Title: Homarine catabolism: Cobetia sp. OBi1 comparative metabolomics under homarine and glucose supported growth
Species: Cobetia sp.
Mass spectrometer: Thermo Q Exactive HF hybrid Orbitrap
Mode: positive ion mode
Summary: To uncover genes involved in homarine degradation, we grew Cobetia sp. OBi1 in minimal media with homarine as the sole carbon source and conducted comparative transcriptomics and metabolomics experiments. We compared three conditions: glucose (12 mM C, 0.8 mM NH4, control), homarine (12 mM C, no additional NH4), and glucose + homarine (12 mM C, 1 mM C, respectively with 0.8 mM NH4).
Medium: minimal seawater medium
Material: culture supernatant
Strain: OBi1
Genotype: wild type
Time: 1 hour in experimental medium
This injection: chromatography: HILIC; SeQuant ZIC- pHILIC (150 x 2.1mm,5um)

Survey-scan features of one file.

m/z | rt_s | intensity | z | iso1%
71.061 | 989 | 1.2e5 | - | -
122.007 | 990 | 1.2e5 | - | -
124.039 | 990 | 3.3e4 | - | -
124.041 | 992 | 1.7e5 | - | -
130.159 | 992 | 1.5e5 | - | -
352.260 | 993 | 2.2e4 | - | -
170.118 | 995 | 1.9e4 | - | -
95.050 | 997 | 8.9e4 | - | -
208.935 | 999 | 4.9e4 | - | -
164.128 | 1000 | 2.5e4 | - | -
64.017 | 1002 | 2.0e5 | - | -
114.092 | 1002 | 1.9e5 | - | -
298.163 | 1002 | 2.5e4 | - | -
492.324 | 1002 | 2.3e4 | - | -
117.066 | 1002 | 2.0e4 | - | -
336.326 | 1002 | 1.9e4 | - | -
101.108 | 1003 | 3.5e4 | - | -
275.979 | 1003 | 2.1e4 | - | -
125.091 | 1003 | 1.8e4 | - | -
178.986 | 1004 | 1.6e5 | - | -
214.984 | 1004 | 6.5e4 | - | -
152.092 | 1004 | 2.9e4 | - | -
323.057 | 1004 | 2.2e4 | - | -
411.990 | 1004 | 1.9e4 | - | -
200.968 | 1005 | 5.0e4 | - | -
133.097 | 1005 | 3.5e4 | - | -
73.077 | 1006 | 1.4e5 | - | -
128.954 | 1007 | 1.9e5 | - | -
351.938 | 1007 | 4.7e4 | - | -
156.991 | 1008 | 1.2e5 | - | -
210.029 | 1013 | 2.1e4 | - | -
151.097 | 1013 | 2.0e4 | - | -
183.010 | 1014 | 2.8e4 | - | -
202.964 | 1014 | 2.3e4 | - | -
158.986 | 1015 | 5.2e4 | - | -
198.017 | 1015 | 2.3e4 | - | -
301.068 | 1015 | 1.9e4 | - | -
164.971 | 1016 | 6.2e4 | - | -
268.993 | 1016 | 3.9e4 | - | -
60.082 | 1016 | 1.9e4 | - | -
139.988 | 1016 | 1.4e5 | - | -
95.050 | 1016 | 7.6e4 | - | -
452.881 | 1016 | 2.1e4 | - | -
209.013 | 1017 | 8.8e4 | - | -
169.002 | 1017 | 4.1e4 | - | -
196.013 | 1018 | 2.3e4 | - | -
193.002 | 1019 | 1.8e5 | 1 | 9
181.015 | 1019 | 6.3e4 | - | -
115.965 | 1020 | 2.3e4 | - | -
183.018 | 1020 | 2.1e4 | - | -
166.966 | 1021 | 2.9e4 | - | -
208.021 | 1021 | 2.2e4 | - | -
270.989 | 1021 | 2.0e4 | - | -
170.998 | 1021 | 2.0e4 | - | -
114.092 | 1022 | 1.9e5 | - | -
164.137 | 1024 | 1.8e4 | - | -
194.998 | 1025 | 7.8e4 | - | -
180.982 | 1025 | 6.8e4 | - | -
186.953 | 1025 | 5.8e4 | - | -
165.991 | 1025 | 2.3e4 | - | -
75.101 | 1026 | 1.4e5 | - | -
181.997 | 1026 | 2.9e4 | - | -
86.097 | 1026 | 2.7e4 | - | -
71.050 | 1026 | 2.1e4 | - | -
113.046 | 1026 | 2.1e4 | - | -
283.009 | 1026 | 1.9e4 | - | -
112.062 | 1027 | 1.8e5 | - | -
120.056 | 1027 | 3.8e4 | - | -
107.061 | 1027 | 3.1e4 | - | -
85.052 | 1027 | 2.5e4 | - | -
144.081 | 1027 | 2.1e4 | - | -
94.547 | 1027 | 1.9e4 | - | -
102.056 | 1028 | 4.2e4 | - | -
188.948 | 1028 | 2.8e4 | - | -
137.071 | 1028 | 2.1e4 | - | -
140.144 | 1028 | 2.1e4 | - | -
227.212 | 1028 | 1.8e4 | - | -
71.061 | 1029 | 1.3e5 | - | -
141.984 | 1029 | 6.1e4 | - | -
317.046 | 1029 | 1.9e4 | - | -
95.050 | 1030 | 9.2e4 | - | -
60.067 | 1030 | 5.2e4 | - | -
124.042 | 1031 | 2.0e5 | - | -
114.092 | 1031 | 2.0e5 | - | -
437.900 | 1031 | 2.4e4 | - | -
94.546 | 1032 | 2.9e4 | - | -
73.077 | 1032 | 1.2e5 | - | -
170.118 | 1032 | 2.2e4 | - | -
124.076 | 1032 | 1.9e4 | - | -
134.097 | 1034 | 1.8e4 | - | -
72.045 | 1036 | 1.8e4 | - | -
103.051 | 1036 | 1.8e4 | - | -
378.901 | 1037 | 3.7e4 | - | -
183.161 | 1037 | 1.9e4 | - | -
160.023 | 1037 | 1.8e4 | - | -
124.042 | 1038 | 1.8e5 | - | -
116.090 | 1038 | 1.8e4 | - | -
62.983 | 1039 | 8.9e4 | - | -
274.994 | 1039 | 5.0e4 | - | -
256.264 | 1040 | 2.4e4 | - | -
122.547 | 1041 | 4.7e4 | - | -
459.908 | 1042 | 1.8e4 | - | -
165.071 | 1044 | 6.2e4 | - | -
136.950 | 1047 | 3.0e4 | - | -
108.081 | 1047 | 2.5e4 | - | -
119.082 | 1048 | 3.7e4 | - | -
277.958 | 1049 | 2.4e4 | - | -
452.881 | 1051 | 2.1e4 | - | -
199.054 | 1052 | 1.8e4 | - | -
415.917 | 1053 | 2.4e4 | - | -
84.064 | 1056 | 1.4e5 | - | -
101.072 | 1056 | 1.1e5 | - | -
124.087 | 1058 | 1.6e5 | - | -
536.166 | 1058 | 2.1e4 | - | -
75.056 | 1059 | 1.1e5 | - | -
413.885 | 1059 | 1.9e4 | - | -
100.076 | 1061 | 1.6e5 | - | -
100.113 | 1064 | 1.2e5 | - | -
115.095 | 1064 | 2.0e4 | - | -
124.041 | 1066 | 2.0e5 | 1 | 8
124.087 | 1067 | 1.8e5 | - | -
161.999 | 1069 | 2.0e4 | - | -
109.102 | 1069 | 1.9e4 | - | -
95.050 | 1072 | 8.9e4 | - | -
75.101 | 1073 | 1.1e5 | - | -
105.045 | 1073 | 2.5e4 | - | -
114.092 | 1074 | 1.8e5 | - | -
122.007 | 1074 | 1.4e5 | - | -
84.064 | 1075 | 1.3e5 | - | -
94.046 | 1078 | 1.4e5 | - | -
114.559 | 1078 | 1.9e4 | - | -
72.082 | 1080 | 2.0e5 | - | -
75.101 | 1080 | 1.2e5 | - | -
86.097 | 1080 | 2.1e4 | - | -
84.081 | 1080 | 1.9e4 | - | -
100.076 | 1081 | 1.7e5 | - | -
74.061 | 1081 | 1.2e5 | - | -
273.127 | 1081 | 2.0e4 | - | -
100.113 | 1082 | 1.2e5 | - | -
62.983 | 1082 | 9.6e4 | - | -
95.050 | 1082 | 9.4e4 | - | -
418.894 | 1084 | 3.2e4 | - | -
124.087 | 1086 | 1.7e5 | - | -
297.950 | 1086 | 2.1e4 | - | -
198.017 | 1089 | 1.9e4 | - | -
208.021 | 1090 | 2.0e4 | - | -
100.076 | 1091 | 1.8e5 | - | -
210.029 | 1091 | 1.8e4 | - | -
145.097 | 1092 | 1.9e4 | - | -
125.091 | 1092 | 1.8e4 | - | -
74.061 | 1093 | 1.3e5 | - | -
73.040 | 1094 | 7.8e4 | - | -
84.064 | 1096 | 1.3e5 | - | -
306.953 | 1096 | 2.5e4 | - | -
231.983 | 1096 | 2.3e4 | - | -
95.050 | 1099 | 1.0e5 | - | -
270.989 | 1099 | 2.2e4 | - | -
277.062 | 1100 | 2.0e4 | - | -
124.042 | 1101 | 1.9e5 | - | -
84.064 | 1101 | 1.2e5 | - | -
198.009 | 1101 | 2.6e4 | - | -
130.098 | 1102 | 2.3e4 | - | -
180.964 | 1102 | 1.8e4 | - | -
237.981 | 1103 | 2.1e4 | - | -
413.885 | 1103 | 2.0e4 | - | -
75.056 | 1104 | 1.1e5 | - | -
290.975 | 1105 | 5.0e4 | - | -
244.024 | 1105 | 1.8e4 | - | -
284.971 | 1106 | 1.9e4 | - | -
188.128 | 1106 | 1.8e4 | - | -
74.061 | 1107 | 1.2e5 | - | -
126.078 | 1107 | 1.8e4 | - | -
459.908 | 1108 | 1.8e4 | - | -
61.041 | 1110 | 2.1e5 | - | -
101.072 | 1110 | 1.2e5 | - | -
179.011 | 1110 | 2.3e4 | - | -
299.956 | 1110 | 1.8e4 | - | -
114.092 | 1111 | 2.0e5 | - | -
84.064 | 1111 | 1.4e5 | - | -
143.154 | 1111 | 2.2e4 | - | -
210.930 | 1111 | 2.1e4 | - | -
124.042 | 1115 | 2.0e5 | - | -
84.064 | 1117 | 1.2e5 | - | -
298.163 | 1124 | 2.4e4 | - | -
241.155 | 1124 | 1.8e4 | - | -
292.971 | 1124 | 2.5e4 | - | -
234.186 | 1125 | 2.3e4 | - | -
107.061 | 1125 | 2.1e4 | - | -
86.097 | 1125 | 2.0e4 | - | -
210.029 | 1126 | 2.0e4 | - | -
100.040 | 1128 | 1.8e4 | - | -
74.061 | 1129 | 1.2e5 | - | -
124.087 | 1130 | 1.7e5 | - | -
313.996 | 1130 | 1.9e4 | - | -
297.049 | 1130 | 1.8e4 | - | -
100.076 | 1132 | 1.7e5 | - | -
75.101 | 1132 | 1.2e5 | - | -
180.109 | 1132 | 2.0e4 | - | -
397.907 | 1133 | 2.1e4 | - | -
241.155 | 1133 | 1.8e4 | - | -
94.066 | 1135 | 2.0e5 | - | -
230.917 | 1135 | 2.3e4 | - | -
113.108 | 1136 | 1.3e5 | - | -
353.936 | 1136 | 2.3e4 | - | -
100.076 | 1137 | 1.8e5 | - | -
167.107 | 1137 | 2.0e4 | - | -
84.081 | 1138 | 2.0e4 | - | -
100.076 | 1139 | 1.7e5 | - | -
95.050 | 1139 | 1.1e5 | - | -
212.212 | 1139 | 2.1e4 | - | -
64.017 | 1140 | 2.0e5 | - | -
84.064 | 1140 | 1.1e5 | - | -
195.123 | 1143 | 2.2e4 | - | -
359.948 | 1143 | 1.9e4 | - | -
215.089 | 1144 | 2.8e4 | - | -
95.044 | 1145 | 2.7e4 | - | -
108.056 | 1145 | 2.1e4 | - | -
74.061 | 1148 | 1.3e5 | - | -
317.078 | 1148 | 2.0e4 | - | -
101.071 | 1149 | 1.2e5 | - | -
122.007 | 1150 | 1.6e5 | - | -
94.046 | 1150 | 1.4e5 | - | -
61.062 | 1151 | 2.8e4 | - | -
224.979 | 1153 | 2.0e4 | - | -
333.056 | 1153 | 1.8e4 | - | -
124.041 | 1156 | 2.1e5 | - | -
100.076 | 1156 | 1.7e5 | - | -
74.061 | 1159 | 1.2e5 | - | -
127.087 | 1159 | 1.1e5 | - | -
95.050 | 1160 | 1.2e5 | - | -
236.898 | 1162 | 2.4e4 | - | -
149.082 | 1162 | 2.0e4 | - | -
373.946 | 1162 | 1.8e4 | - | -
95.050 | 1168 | 1.1e5 | - | -
74.061 | 1169 | 1.3e5 | - | -
139.087 | 1169 | 2.0e4 | - | -
299.956 | 1169 | 1.8e4 | - | -
124.042 | 1170 | 2.0e5 | - | -
100.076 | 1170 | 1.7e5 | 1 | 8
273.127 | 1170 | 1.8e4 | - | -
75.056 | 1172 | 1.2e5 | - | -
100.087 | 1175 | 1.4e5 | - | -
95.050 | 1175 | 9.9e4 | - | -
114.092 | 1177 | 2.0e5 | - | -
75.056 | 1180 | 1.1e5 | - | -
124.087 | 1181 | 1.5e5 | - | -
101.071 | 1181 | 1.1e5 | - | -
98.072 | 1181 | 9.3e4 | - | -
100.040 | 1182 | 1.9e4 | - | -
188.128 | 1182 | 1.8e4 | - | -
75.101 | 1183 | 1.0e5 | - | -
124.004 | 1183 | 3.1e4 | - | -
137.071 | 1183 | 2.1e4 | - | -
175.119 | 1185 | 2.6e4 | - | -
300.924 | 1187 | 2.5e4 | - | -
362.898 | 1188 | 1.8e4 | - | -
180.109 | 1189 | 1.8e4 | - | -
95.050 | 1190 | 1.3e5 | - | -
128.082 | 1191 | 2.0e4 | - | -
64.017 | 1196 | 2.0e5 | - | -
138.055 | 1196 | 1.2e5 | - | -
75.101 | 1196 | 1.2e5 | - | -
161.999 | 1198 | 2.5e4 | - | -
415.918 | 1198 | 2.2e4 | - | -
317.046 | 1199 | 2.5e4 | - | -
73.040 | 1201 | 9.0e4 | - | -
353.936 | 1202 | 1.8e4 | - | -
100.087 | 1204 | 1.6e5 | - | -
167.068 | 1204 | 2.3e4 | - | -
124.087 | 1205 | 1.6e5 | - | -
101.071 | 1205 | 1.2e5 | - | -
126.042 | 1206 | 1.9e4 | - | -
64.017 | 1207 | 1.7e5 | - | -
136.076 | 1207 | 2.2e4 | - | -
119.082 | 1209 | 1.9e4 | - | -
298.922 | 1210 | 2.4e4 | - | -
95.050 | 1211 | 1.7e5 | - | -
64.017 | 1211 | 1.6e5 | - | -
419.915 | 1213 | 2.4e4 | - | -
115.964 | 1213 | 1.9e4 | - | -
284.988 | 1214 | 2.1e4 | - | -
167.107 | 1214 | 1.9e4 | - | -
124.041 | 1215 | 2.0e5 | - | -
72.082 | 1216 | 1.7e5 | - | -
94.046 | 1216 | 1.3e5 | - | -
74.061 | 1217 | 1.5e5 | - | -
115.095 | 1217 | 2.2e4 | - | -
75.100 | 1219 | 1.1e5 | - | -
140.071 | 1220 | 1.9e4 | - | -
227.372 | 1220 | 1.9e4 | - | -
95.050 | 1221 | 2.0e5 | - | -
100.076 | 1221 | 2.0e5 | 1 | 7
74.061 | 1221 | 1.5e5 | - | -
224.979 | 1221 | 1.9e4 | - | -
336.326 | 1221 | 1.9e4 | - | -
114.092 | 1222 | 2.1e5 | - | -
119.069 | 1222 | 1.4e5 | - | -
77.039 | 1222 | 3.3e4 | - | -
148.112 | 1222 | 2.0e4 | - | -
170.118 | 1223 | 2.2e4 | - | -
228.105 | 1226 | 1.9e4 | - | -
324.077 | 1226 | 1.9e4 | - | -
101.071 | 1228 | 1.1e5 | - | -
218.896 | 1228 | 2.1e4 | - | -
93.041 | 1228 | 1.9e4 | - | -
187.945 | 1229 | 2.3e4 | - | -
411.989 | 1229 | 2.1e4 | - | -
100.087 | 1230 | 1.7e5 | - | -
169.002 | 1230 | 2.1e4 | - | -
352.260 | 1231 | 2.3e4 | - | -
70.041 | 1231 | 1.9e4 | - | -
74.061 | 1234 | 1.5e5 | - | -
359.948 | 1234 | 2.0e4 | - | -
82.014 | 1235 | 1.1e5 | - | -
473.265 | 1235 | 2.3e4 | - | -
200.951 | 1235 | 2.1e4 | - | -
84.012 | 1236 | 2.1e4 | - | -
257.987 | 1236 | 2.0e4 | - | -
149.060 | 1236 | 1.8e4 | - | -
432.239 | 1239 | 2.1e4 | - | -
127.050 | 1239 | 1.8e4 | - | -
71.061 | 1241 | 1.2e5 | - | -
77.039 | 1241 | 2.9e4 | - | -
136.950 | 1242 | 4.5e4 | - | -
227.212 | 1242 | 1.9e4 | - | -
173.993 | 1243 | 2.2e4 | - | -
139.087 | 1243 | 1.9e4 | - | -
96.053 | 1244 | 2.0e4 | - | -
100.076 | 1246 | 2.0e5 | 1 | 6
85.040 | 1246 | 2.4e4 | - | -
99.092 | 1246 | 1.9e4 | - | -
72.081 | 1247 | 2.1e5 | - | -
75.100 | 1247 | 1.2e5 | - | -
70.066 | 1247 | 1.1e5 | - | -
120.056 | 1247 | 3.1e4 | - | -
413.885 | 1247 | 2.5e4 | - | -
85.052 | 1247 | 2.3e4 | - | -
67.042 | 1247 | 2.1e4 | - | -
250.051 | 1247 | 2.0e4 | - | -
70.041 | 1247 | 1.9e4 | - | -
302.102 | 1247 | 1.9e4 | - | -
415.212 | 1248 | 2.2e4 | - | -
86.097 | 1248 | 2.2e4 | - | -
103.051 | 1248 | 2.1e4 | - | -
124.087 | 1249 | 1.5e5 | - | -
115.051 | 1249 | 1.8e4 | - | -
212.212 | 1250 | 1.8e4 | - | -
86.061 | 1251 | 1.2e5 | - | -
74.061 | 1252 | 1.7e5 | - | -
75.056 | 1252 | 1.3e5 | - | -
61.042 | 1252 | 2.1e4 | - | -
138.055 | 1253 | 1.4e5 | - | -
273.127 | 1253 | 2.1e4 | - | -
284.988 | 1253 | 2.0e4 | - | -
188.128 | 1253 | 1.8e4 | - | -
75.100 | 1254 | 1.2e5 | - | -
77.039 | 1254 | 3.0e4 | - | -
211.952 | 1254 | 2.3e4 | - | -
195.123 | 1254 | 1.9e4 | - | -
107.061 | 1254 | 2.2e4 | - | -
119.082 | 1254 | 1.8e4 | - | -
64.017 | 1255 | 1.7e5 | - | -
100.113 | 1255 | 1.1e5 | - | -
196.108 | 1255 | 1.8e4 | - | -
124.076 | 1257 | 2.1e4 | - | -
164.137 | 1258 | 1.9e4 | - | -
84.081 | 1259 | 2.0e4 | - | -
101.071 | 1260 | 1.3e5 | - | -
97.065 | 1260 | 1.9e4 | - | -
158.165 | 1260 | 1.8e4 | - | -
148.087 | 1261 | 1.8e4 | - | -
128.107 | 1263 | 2.2e4 | - | -
179.011 | 1263 | 2.0e4 | - | -
277.098 | 1263 | 1.9e4 | - | -
130.098 | 1264 | 1.8e4 | - | -
142.004 | 1264 | 1.8e4 | - | -
120.973 | 1265 | 1.2e5 | - | -
181.939 | 1266 | 3.2e4 | - | -
536.166 | 1266 | 1.9e4 | - | -
114.055 | 1267 | 2.1e4 | - | -
222.966 | 1268 | 2.2e4 | - | -
124.041 | 1270 | 2.0e5 | - | -
199.054 | 1270 | 2.4e4 | - | -
101.026 | 1271 | 2.0e4 | - | -
126.041 | 1273 | 2.1e4 | - | -
317.078 | 1275 | 2.3e4 | - | -
126.078 | 1276 | 1.8e4 | - | -
149.082 | 1279 | 2.0e4 | - | -
195.123 | 1280 | 2.0e4 | - | -
209.154 | 1281 | 1.9e4 | - | -
178.903 | 1281 | 1.8e4 | - | -
74.061 | 1283 | 1.7e5 | - | -
75.056 | 1284 | 1.2e5 | - | -
100.087 | 1289 | 2.0e5 | - | -
184.181 | 1290 | 1.8e4 | - | -
200.951 | 1292 | 2.0e4 | - | -
92.037 | 1293 | 2.0e5 | - | -
75.056 | 1294 | 1.1e5 | - | -
98.985 | 1295 | 2.0e4 | - | -
125.045 | 1297 | 2.0e4 | - | -
